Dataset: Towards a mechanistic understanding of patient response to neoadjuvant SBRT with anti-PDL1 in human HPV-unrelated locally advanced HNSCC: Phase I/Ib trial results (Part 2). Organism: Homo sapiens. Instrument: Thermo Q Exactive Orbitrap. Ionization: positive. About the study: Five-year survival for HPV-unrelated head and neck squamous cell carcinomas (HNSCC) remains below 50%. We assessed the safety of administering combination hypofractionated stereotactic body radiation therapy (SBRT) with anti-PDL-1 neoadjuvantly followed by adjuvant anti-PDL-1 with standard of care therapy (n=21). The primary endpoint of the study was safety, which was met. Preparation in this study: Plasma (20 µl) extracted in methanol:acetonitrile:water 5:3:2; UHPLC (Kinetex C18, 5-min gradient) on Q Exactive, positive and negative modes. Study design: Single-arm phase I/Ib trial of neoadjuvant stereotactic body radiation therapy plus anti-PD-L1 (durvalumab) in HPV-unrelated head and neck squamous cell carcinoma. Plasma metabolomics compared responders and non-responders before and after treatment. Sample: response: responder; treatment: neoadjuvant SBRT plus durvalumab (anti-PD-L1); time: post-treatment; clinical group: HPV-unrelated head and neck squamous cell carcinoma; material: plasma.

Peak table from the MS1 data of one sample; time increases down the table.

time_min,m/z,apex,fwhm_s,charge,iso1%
4.42,227.200,2.9e4,4,-,-
4.43,92.503,4.5e4,2,-,-
4.43,316.927,3.7e4,4,-,-
4.44,135.080,3.2e4,6,-,-
4.44,363.035,5.0e4,11,-,-
4.44,308.898,3.9e4,8,-,-
4.44,143.931,3.6e4,8,-,-
4.44,172.152,3.4e4,4,-,-
4.44,94.065,3.1e4,5,-,-
4.44,228.232,2.4e4,3,-,-
4.45,110.522,2.9e5,4,-,-
4.45,140.983,1.2e5,34,-,-
4.45,170.985,3.9e4,7,-,-
4.45,354.285,3.6e4,19,-,-
4.45,144.024,3.2e4,4,-,-
4.45,128.071,3.1e4,7,-,-
4.45,348.014,3.0e4,3,-,-
4.46,171.138,3.2e4,5,-,-
4.47,121.971,3.3e4,5,-,-
4.47,215.010,3.1e4,5,-,-
4.47,176.927,2.9e4,2,-,-
4.48,242.034,3.8e4,5,-,-
4.48,163.075,3.7e4,5,-,-
4.48,98.955,3.4e4,11,-,-
4.48,83.085,3.1e4,15,-,-
4.48,185.154,2.5e4,4,-,-
4.48,99.014,2.0e5,2,-,-
4.48,136.022,2.7e4,3,-,-
4.48,241.216,2.4e4,4,-,-
4.50,127.075,6.0e4,8,-,-
4.50,234.133,3.5e4,7,-,-
4.53,160.986,3.3e4,2,-,-
4.53,151.075,3.3e4,5,-,-
4.53,81.053,2.3e4,2,-,-
4.54,237.020,3.5e4,4,-,-
4.54,110.522,1.9e5,6,-,-
4.55,267.901,3.2e4,16,-,-
4.55,137.923,3.0e4,4,-,-
4.55,241.998,2.9e4,5,-,-
4.55,209.153,2.8e4,3,-,-
4.56,99.014,1.5e5,4,-,-
4.56,101.012,8.4e4,17,-,-
4.56,310.022,4.1e4,2,-,-
4.56,146.961,3.4e4,5,-,-
4.56,114.066,3.4e4,32,-,-
4.56,252.943,3.2e4,4,-,-
4.56,217.954,2.6e4,3,-,-
4.56,169.960,3.2e4,26,-,-
4.57,153.938,4.7e4,3,-,-
4.57,195.962,3.8e4,24,-,-
4.57,127.087,2.2e4,3,-,-
4.58,173.081,4.1e4,3,-,-
4.58,123.117,3.8e4,15,-,-
4.58,228.232,3.7e4,21,-,-
4.58,92.071,2.7e4,2,-,-
4.59,144.024,2.9e4,5,-,-
4.59,173.117,2.7e4,7,-,-
4.59,138.055,2.5e4,4,-,-
4.59,99.014,1.3e5,5,-,-
4.59,172.152,2.6e4,3,-,-
4.59,97.040,2.3e4,3,-,-
4.60,91.050,3.4e4,22,-,-
4.60,369.351,3.4e4,5,-,-
4.60,133.097,3.0e4,7,-,-
4.60,144.989,3.0e4,8,-,-
4.60,94.065,2.9e4,7,-,-
4.60,128.107,3.3e4,14,-,-
4.62,135.927,3.6e4,16,-,-
4.62,139.039,2.8e4,6,-,-
4.62,127.075,5.6e4,2,-,-
4.62,180.978,3.4e4,10,-,-
4.62,287.888,3.3e4,7,-,-
4.62,321.905,3.2e4,8,-,-
4.62,129.054,3.1e4,3,-,-
4.62,155.967,3.0e4,3,-,-
4.62,132.048,3.0e4,7,-,-
4.62,101.096,2.9e4,6,-,-
4.62,126.055,2.8e4,8,-,-
4.62,242.034,2.7e4,2,-,-
4.63,188.998,3.1e4,4,-,-
4.63,126.955,3.1e4,4,-,-
4.63,159.006,3.0e4,2,-,-
4.63,195.138,2.6e4,7,-,-
4.63,85.028,2.8e4,8,-,-
4.64,144.989,2.9e4,5,-,-
4.65,147.076,4.1e4,21,-,-
4.65,291.890,2.7e4,5,-,-
4.66,213.185,2.7e4,4,-,-
4.66,224.040,2.7e4,6,-,-
4.66,128.071,3.4e4,9,-,-
4.66,124.039,3.3e4,6,-,-
4.66,97.991,3.2e4,3,-,-
4.66,357.007,3.1e4,4,-,-
4.66,121.941,3.1e4,8,-,-
4.66,133.530,3.0e4,2,-,-
4.66,127.112,2.7e4,4,-,-
4.66,133.033,2.6e4,2,-,-
4.67,363.035,3.7e4,21,-,-
4.67,129.091,3.3e4,10,-,-
4.67,180.034,3.0e4,3,-,-
4.67,212.944,2.9e4,10,-,-
4.67,98.955,2.9e4,5,-,-
4.67,187.008,2.7e4,3,-,-
4.67,488.961,2.4e4,2,-,-
4.68,252.943,3.4e4,7,-,-
4.68,172.985,3.0e4,5,-,-
4.68,242.034,2.9e4,3,-,-
4.68,236.947,2.6e4,6,-,-
4.69,112.076,3.2e4,6,-,-
4.69,107.950,2.6e4,2,-,-
4.69,99.014,1.3e5,7,-,-
4.69,146.961,3.4e4,9,-,-
4.69,139.039,3.3e4,15,-,-
4.70,150.014,2.5e4,5,-,-
4.70,103.956,2.4e4,3,-,-
4.71,110.522,1.3e5,8,-,-
4.71,153.938,4.2e4,5,-,-
4.71,151.075,3.0e4,20,-,-
4.71,173.030,2.2e4,2,-,-
4.72,187.931,3.1e4,9,-,-
4.73,221.994,3.3e4,7,-,-
4.73,119.975,3.3e4,12,-,-
4.73,133.530,3.0e4,3,-,-
4.73,123.080,2.9e4,13,-,-
4.73,137.096,2.8e4,4,-,-
4.73,172.985,2.8e4,2,-,-
4.74,193.999,2.7e4,3,-,-
4.74,149.988,3.0e4,3,-,-
4.74,142.123,2.7e4,3,-,-
4.74,110.060,2.4e4,3,-,-
4.75,160.985,6.2e4,15,-,-
4.76,204.989,4.3e4,4,-,-
4.76,247.943,3.5e4,7,-,-
4.76,133.097,2.9e4,6,-,-
4.76,129.102,2.6e4,5,-,-
4.76,304.921,2.5e4,3,-,-
4.76,144.024,2.9e4,4,-,-
4.76,127.087,2.7e4,5,-,-
4.77,118.942,3.1e4,15,-,-
4.77,94.065,2.6e4,4,-,-
4.77,213.185,2.5e4,3,-,-
4.77,86.084,2.9e4,6,-,-
4.79,326.880,3.4e4,7,-,-
4.79,241.216,3.2e4,12,-,-
4.79,180.978,3.2e4,6,-,-
4.80,112.076,2.9e4,3,-,-
4.80,107.950,2.8e4,6,-,-
4.80,160.985,5.2e4,4,-,-
4.80,147.952,2.7e4,7,-,-
4.80,162.981,2.2e4,3,-,-
4.81,135.080,2.5e4,6,-,-
4.82,132.048,3.1e4,3,-,-
4.82,159.006,3.1e4,5,-,-
4.82,159.965,2.8e4,9,-,-
4.84,135.928,3.7e4,6,-,-
4.84,79.997,3.4e4,5,-,-
4.84,137.096,2.9e4,8,-,-
4.85,160.985,5.0e4,2,-,-
4.85,101.096,3.0e4,11,-,-
4.85,99.014,1.0e5,4,-,-
4.85,81.520,3.4e4,2,-,-
4.85,190.988,2.9e4,4,-,-
4.85,150.014,2.4e4,4,-,-
4.86,153.938,5.2e4,3,-,-
4.86,109.019,3.1e4,5,-,-
4.86,180.950,3.0e4,9,-,-
4.86,126.055,2.9e4,12,-,-
4.86,267.901,2.9e4,5,-,-
4.86,304.891,4.3e4,9,-,-
4.86,192.967,4.0e4,4,-,-
4.86,187.096,3.9e4,28,-,-
4.86,187.931,3.7e4,7,-,-
4.86,138.055,3.7e4,8,-,-
4.86,121.941,3.7e4,8,-,-
4.86,287.888,3.6e4,3,-,-
4.86,137.923,3.1e4,19,-,-
4.86,116.524,2.9e4,16,-,-
4.86,213.185,2.9e4,7,-,-
4.86,159.102,2.8e4,4,-,-
4.86,127.112,2.8e4,8,-,-
4.86,137.079,2.8e4,5,-,-
4.88,97.991,3.3e4,12,-,-
4.88,159.084,3.6e4,20,-,-
4.88,69.994,3.6e4,9,-,-
4.88,127.087,3.1e4,5,-,-
4.88,195.088,2.9e4,5,-,-
4.88,174.113,2.6e4,3,-,-
4.89,172.152,3.2e4,15,-,-
4.89,146.961,2.7e4,7,-,-
4.89,198.017,2.5e4,6,-,-
4.89,310.022,3.0e4,6,-,-
4.89,161.003,2.7e4,4,-,-
4.90,97.065,3.5e4,22,-,-
4.90,165.963,3.3e4,10,-,-
4.90,221.994,3.2e4,4,-,-
4.90,321.905,2.9e4,7,-,-
4.90,91.050,2.7e4,3,-,-
4.91,144.989,2.9e4,4,-,-
4.91,122.547,7.3e4,2,-,-
4.93,105.520,2.6e4,3,-,-
4.94,153.938,4.7e4,4,-,-
4.94,195.963,3.0e4,2,-,-
4.94,190.050,2.9e4,2,-,-
4.94,215.010,2.7e4,4,-,-
4.95,153.998,3.0e4,4,-,-
4.95,342.015,2.8e4,2,-,-
4.95,193.999,2.5e4,4,-,-
4.95,94.065,2.5e4,3,-,-
4.95,135.117,2.3e4,4,-,-
4.98,169.960,2.4e4,2,-,-
